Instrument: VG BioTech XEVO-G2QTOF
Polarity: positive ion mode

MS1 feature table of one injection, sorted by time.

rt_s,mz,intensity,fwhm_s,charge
17,145.953,1.8e2,2,-
17,199.988,1.4e2,1,-
17,112.956,1.4e2,4,-
17,139.987,1.2e2,3,-
17,118.942,3.0e2,4,-
18,96.960,2.2e2,2,-
18,107.947,1.9e2,1,-
18,159.962,2.8e2,4,-
18,182.961,1.7e2,6,-
18,303.882,1.2e2,4,-
18,133.949,1.2e2,1,-
19,158.003,3.9e2,8,-
19,117.934,3.2e2,3,-
19,156.968,2.2e2,4,-
19,199.989,1.4e2,4,-
19,140.996,1.3e2,5,-
19,154.991,1.3e2,5,-
19,136.948,1.2e2,4,-
21,171.989,2.3e2,4,-
21,187.958,1.2e2,3,-
21,102.012,1.4e2,2,-
22,142.957,2.1e2,7,-
22,147.931,1.5e2,2,-
22,241.886,1.4e2,1,-
22,139.961,2.7e2,4,-
22,145.957,1.2e2,6,-
22,145.929,2.5e2,8,-
23,169.978,1.3e2,3,-
23,153.124,1.2e2,2,-
23,184.986,3.2e2,4,-
23,107.950,2.2e2,6,-
24,140.993,1.4e2,4,-
24,154.990,1.3e2,3,-
24,183.986,1.4e2,2,-
25,156.966,2.3e2,5,-
25,139.965,1.7e2,3,-
25,112.955,1.9e2,2,-
25,146.938,1.4e2,3,-
26,187.969,1.5e2,2,-
26,303.883,1.2e2,2,-
26,149.933,1.7e2,3,-
26,163.939,3.8e2,7,-
26,118.940,2.7e2,3,-
27,117.933,2.8e2,5,-
27,184.988,2.5e2,4,-
28,142.961,3.3e2,7,-
28,107.949,1.9e2,5,-
28,147.931,1.6e2,4,-
28,96.963,1.2e2,8,-
30,118.943,3.3e2,12,-
30,145.931,1.5e2,3,-
31,130.007,1.7e2,6,-
31,184.983,2.0e2,4,-
31,186.981,1.7e2,5,-
31,182.959,1.4e2,2,-
32,117.936,1.9e2,5,-
32,169.979,1.6e2,2,-
33,200.975,1.3e2,2,-
33,184.986,3.5e2,8,-
33,142.957,1.4e2,2,-
34,97.966,1.7e2,9,-
34,172.981,1.6e2,2,-
34,223.062,1.8e2,4,-
34,136.952,1.5e2,7,-
35,149.932,1.6e2,2,-
35,96.960,1.9e2,9,-
35,118.942,3.7e2,6,-
36,139.965,2.5e2,3,-
36,145.955,1.7e2,3,-
36,199.987,1.7e2,2,-
37,145.931,2.7e2,5,-
37,169.979,2.1e2,3,-
39,111.020,2.2e2,3,-
39,154.966,1.2e2,3,-
39,107.950,2.4e2,7,-
39,161.969,1.6e2,4,-
39,130.010,1.5e2,4,-
39,199.984,1.3e2,2,-
39,158.004,2.6e2,4,-
40,139.963,2.3e2,3,-
40,171.993,2.3e2,6,-
40,96.960,2.0e2,5,-
40,117.936,4.0e2,5,-
40,156.965,2.0e2,4,-
41,145.927,1.7e2,9,-
41,97.969,1.6e2,6,-
43,94.546,3.4e2,6,-
44,240.953,3.5e2,5,-
44,100.025,3.3e2,5,-
45,186.960,4.1e2,5,-
45,140.962,3.0e2,6,-
45,123.042,1.7e2,6,-
52,87.045,1.6e2,13,-
53,251.038,2.9e2,5,-
56,306.008,4.1e2,5,-
56,166.086,1.6e2,9,-
56,335.976,1.5e2,9,-
57,525.175,4.3e2,7,-
57,99.046,3.8e2,8,-
57,158.116,3.1e2,5,-
57,136.060,2.6e2,4,-
57,378.022,2.5e2,5,-
57,188.124,1.7e2,8,-
57,95.050,1.5e2,5,-
58,495.011,4.4e2,6,-
58,186.110,4.2e2,7,-
58,111.041,4.1e2,5,-
58,206.102,3.0e2,8,-
58,133.050,2.8e2,4,-
58,276.996,2.6e2,8,-
58,161.045,2.6e2,6,-
58,440.032,1.8e2,6,-
59,99.042,2.3e2,11,-
59,494.003,1.9e2,12,-
59,233.063,1.9e2,5,-
59,889.042,1.6e2,4,-
59,333.087,1.6e2,7,-
59,171.033,1.5e2,4,-
60,517.007,2.8e2,6,-
61,172.061,2.0e2,10,-
61,181.049,1.5e2,7,-
63,190.108,2.4e2,11,-
63,531.065,1.5e2,7,-
63,177.956,2.3e2,11,-
63,530.066,1.4e2,7,-
63,131.033,1.4e2,17,-
64,333.959,3.2e2,2,-
64,128.951,2.5e2,7,-
64,383.082,4.4e2,3,-
64,405.011,3.9e2,6,-
64,113.962,2.6e2,5,-
64,161.041,1.2e2,6,-
64,206.099,1.2e2,3,-
64,334.968,2.2e2,3,-
65,130.966,2.7e2,5,-
65,247.045,1.3e2,6,-
65,254.967,2.3e2,7,-
65,190.114,1.9e2,4,-
66,278.974,3.5e2,2,-
66,322.977,2.3e2,4,-
66,144.982,1.6e2,2,-
66,89.026,3.0e2,6,-
66,229.976,2.9e2,9,-
66,174.079,2.3e2,2,-
66,127.044,1.4e2,6,-
67,144.105,2.3e2,2,-
67,264.021,1.5e2,3,-
67,279.031,1.3e2,3,-
67,89.023,3.0e2,8,-
67,231.967,2.8e2,5,-
67,115.037,3.2e2,13,-
67,101.023,3.2e2,16,-
67,150.058,2.6e2,2,-
67,127.036,2.4e2,17,-
67,159.947,1.7e2,7,-
67,206.957,1.6e2,4,-
67,179.049,1.5e2,5,-
68,148.058,3.2e2,8,-
68,186.115,1.3e2,5,-
69,263.959,4.3e2,5,-
69,216.964,1.7e2,3,-
69,299.931,1.4e2,7,-
69,171.029,2.1e2,8,-
71,174.073,3.2e2,9,-
71,382.020,2.7e2,5,-
71,287.978,1.6e2,5,-
71,264.962,1.6e2,4,-
71,131.035,1.2e2,17,-
72,442.971,2.7e2,7,-
72,682.914,2.2e2,11,-
72,431.926,2.1e2,5,-
72,242.981,2.0e2,6,-
72,381.090,1.9e2,8,-
72,435.983,1.6e2,14,-
72,452.992,1.5e2,5,-
72,87.008,1.4e2,12,-
73,158.015,3.9e2,11,-
73,395.984,2.0e2,8,-
73,391.997,1.6e2,8,-
73,176.025,1.6e2,7,-
73,147.932,1.3e2,14,-
74,210.066,1.5e2,11,-
74,245.947,1.3e2,13,-
75,439.984,4.4e2,11,-
75,409.033,3.4e2,7,-
75,408.023,2.6e2,6,-
75,231.995,2.3e2,12,-
75,264.965,1.8e2,8,-
75,874.932,1.3e2,10,-
75,98.982,1.3e2,7,-
76,130.968,2.9e2,5,-
76,186.113,1.4e2,7,-
76,440.012,1.2e2,9,-
77,492.891,1.4e2,5,-
79,166.084,3.0e2,5,-
79,263.013,2.4e2,8,-
79,160.097,2.2e2,9,-
79,173.961,1.5e2,17,-
79,287.972,1.4e2,9,-
79,492.910,1.3e2,16,-
80,307.085,3.8e2,7,-
80,335.077,2.8e2,10,-
80,187.983,1.7e2,7,-
81,133.031,3.1e2,7,-
81,336.945,2.6e2,4,-
81,162.020,1.9e2,11,-
81,277.065,1.4e2,9,-
82,133.033,3.4e2,10,-
82,172.011,3.0e2,20,-
82,130.963,2.0e2,9,-
82,182.076,1.6e2,6,-
82,128.949,1.6e2,12,-
82,231.096,3.6e2,8,-
82,141.957,3.0e2,12,-
83,229.158,1.5e2,6,-
83,381.084,1.4e2,13,-
83,155.976,1.4e2,11,-
84,310.083,1.5e2,6,-
84,287.952,1.4e2,12,-
87,291.953,4.2e2,20,-
87,408.037,3.1e2,23,-
87,436.990,1.7e2,9,-
87,171.027,1.5e2,14,-
88,435.977,3.9e2,15,-
88,190.108,2.9e2,5,-
88,162.072,1.3e2,6,-
89,308.021,3.1e2,7,-
89,442.987,2.4e2,4,-
89,87.005,2.2e2,9,-
89,204.019,2.1e2,7,-
89,263.020,1.5e2,8,-
89,158.015,3.3e2,10,-
89,682.909,3.0e2,21,-
90,68.996,4.3e2,10,-
90,232.987,3.2e2,12,-
90,410.022,1.8e2,13,-
90,143.957,1.4e2,15,-
90,875.944,1.4e2,10,-
91,231.993,2.9e2,7,-
91,442.971,2.1e2,8,-
91,115.002,1.5e2,8,-
91,291.962,1.5e2,6,-
91,115.039,1.2e2,9,-
92,347.978,3.3e2,11,-
94,164.076,3.5e2,13,-
94,262.999,2.2e2,7,-
94,200.165,2.1e2,7,-
94,127.038,1.6e2,8,-
95,164.073,3.6e2,9,-
95,148.058,1.5e2,5,-
96,130.968,2.6e2,7,-
96,200.170,1.5e2,8,-
97,287.983,2.4e2,8,-
97,256.127,2.0e2,6,-
97,407.025,1.8e2,3,-
97,147.043,1.3e2,8,-
98,201.953,4.3e2,2,-
98,174.076,2.2e2,8,-
98,123.055,1.9e2,4,-
98,229.153,1.6e2,8,-
98,188.087,2.3e2,3,-
98,110.009,1.8e2,3,-
98,409.029,1.7e2,3,-
98,184.982,1.7e2,13,-
98,143.960,1.5e2,3,-
98,186.953,1.3e2,3,-
99,202.947,2.8e2,5,-
99,174.079,1.8e2,3,-
99,256.131,1.6e2,9,-
99,128.952,3.4e2,3,-
99,188.094,1.5e2,2,-
99,118.943,1.3e2,3,-
99,143.953,1.7e2,2,-
99,135.945,1.5e2,4,-
99,145.952,2.0e2,2,-
100,263.956,4.4e2,4,-
100,114.055,3.5e2,6,-
100,381.077,1.8e2,3,-
100,121.061,1.6e2,3,-
100,206.012,1.3e2,2,-
100,287.979,2.1e2,2,-
100,158.003,2.1e2,8,-
100,184.986,1.7e2,10,-
101,97.028,1.5e2,3,-
101,114.059,1.3e2,3,-
103,143.960,1.6e2,5,-
103,344.086,4.4e2,3,-
103,113.964,2.3e2,4,-
103,166.085,1.6e2,4,-
103,262.995,1.3e2,3,-
103,127.037,1.2e2,7,-
104,277.032,3.0e2,3,-
104,200.165,1.7e2,5,-
104,319.983,2.1e2,5,-
104,335.934,3.4e2,5,-
104,230.996,2.1e2,1,-
104,145.050,1.6e2,4,-
105,229.153,3.7e2,12,-
105,175.025,2.2e2,4,-
105,319.978,1.6e2,3,-
105,186.109,1.3e2,6,-
105,308.094,2.5e2,7,-
105,277.067,4.1e2,6,-
105,175.088,3.3e2,1,-
105,128.948,2.5e2,4,-
105,127.042,2.0e2,2,-
106,123.045,3.1e2,5,-
106,291.955,3.0e2,5,-
107,147.045,3.7e2,4,-
107,119.048,2.0e2,3,-
107,261.940,1.2e2,6,-
107,166.069,3.7e2,4,-
107,203.080,1.6e2,2,-
108,147.028,3.6e2,7,-
108,142.121,2.1e2,5,-
108,242.071,1.4e2,4,-
108,307.083,3.7e2,6,-
108,335.940,2.2e2,6,-
108,393.988,1.2e2,6,-
109,200.168,3.9e2,6,-
109,170.045,1.9e2,3,-
109,151.036,1.8e2,23,-
110,476.113,2.5e2,4,-
110,414.232,1.6e2,4,-
110,130.086,1.4e2,6,-
111,141.956,3.8e2,4,-
111,476.122,3.2e2,5,-
111,184.979,2.1e2,6,-
111,318.117,2.1e2,4,-
111,474.210,1.7e2,4,-
112,154.989,2.4e2,3,-
112,308.081,1.8e2,4,-
112,237.087,4.4e2,1,-
112,171.990,2.5e2,4,-
113,87.098,2.3e2,6,-
113,136.063,1.5e2,4,-
113,306.101,1.8e2,4,-
113,139.041,1.5e2,7,-
113,227.143,1.2e2,6,-
114,325.143,2.4e2,3,-
115,269.149,2.6e2,2,-
115,156.068,1.7e2,2,-
115,136.059,1.3e2,3,-
115,186.075,3.1e2,3,-
115,335.945,1.8e2,10,-
115,212.091,1.6e2,2,-
115,184.986,1.5e2,5,-
115,186.957,2.4e2,8,-
115,171.993,2.2e2,5,-
115,405.090,1.6e2,3,-
116,284.097,2.7e2,5,-
116,230.990,1.7e2,2,-
116,130.048,1.7e2,2,-
116,111.009,1.6e2,2,-
116,159.963,1.6e2,3,-
116,96.960,1.6e2,3,-
116,186.953,2.4e2,6,-
116,113.965,2.1e2,3,-
116,341.138,1.8e2,2,-
116,201.952,1.7e2,4,-
116,147.932,1.4e2,2,-
117,120.081,2.6e2,2,-
117,474.103,2.3e2,1,-
117,260.104,1.6e2,4,-
117,355.102,1.6e2,5,-
117,308.093,1.3e2,2,-
117,267.099,3.5e2,4,-
117,605.245,1.9e2,1,-
117,110.019,1.5e2,3,-
117,242.982,2.9e2,6,-
117,197.077,1.9e2,3,-
118,148.059,1.2e2,4,-
118,477.124,2.8e2,4,-
118,147.030,2.5e2,6,-
118,264.124,1.9e2,4,-
118,308.085,1.5e2,2,-
118,237.088,3.6e2,4,-
118,291.083,2.6e2,3,-
118,307.085,2.4e2,4,-
118,199.986,2.1e2,4,-
118,346.110,1.7e2,4,-
118,121.061,1.5e2,3,-
120,121.065,4.4e2,3,-
120,138.091,3.0e2,4,-
120,171.991,2.1e2,3,-
120,112.018,1.5e2,4,-
120,211.058,1.2e2,6,-
120,113.962,2.3e2,5,-
120,123.044,2.2e2,4,-
121,145.055,1.5e2,5,-
121,111.007,1.4e2,12,-
121,163.038,2.3e2,9,-
121,98.983,1.5e2,5,-
121,209.093,1.4e2,6,-
121,204.065,1.3e2,5,-
122,124.040,1.4e2,2,-
122,169.977,2.7e2,6,-
122,201.958,1.5e2,5,-
122,114.972,1.2e2,4,-
123,259.079,2.5e2,3,-
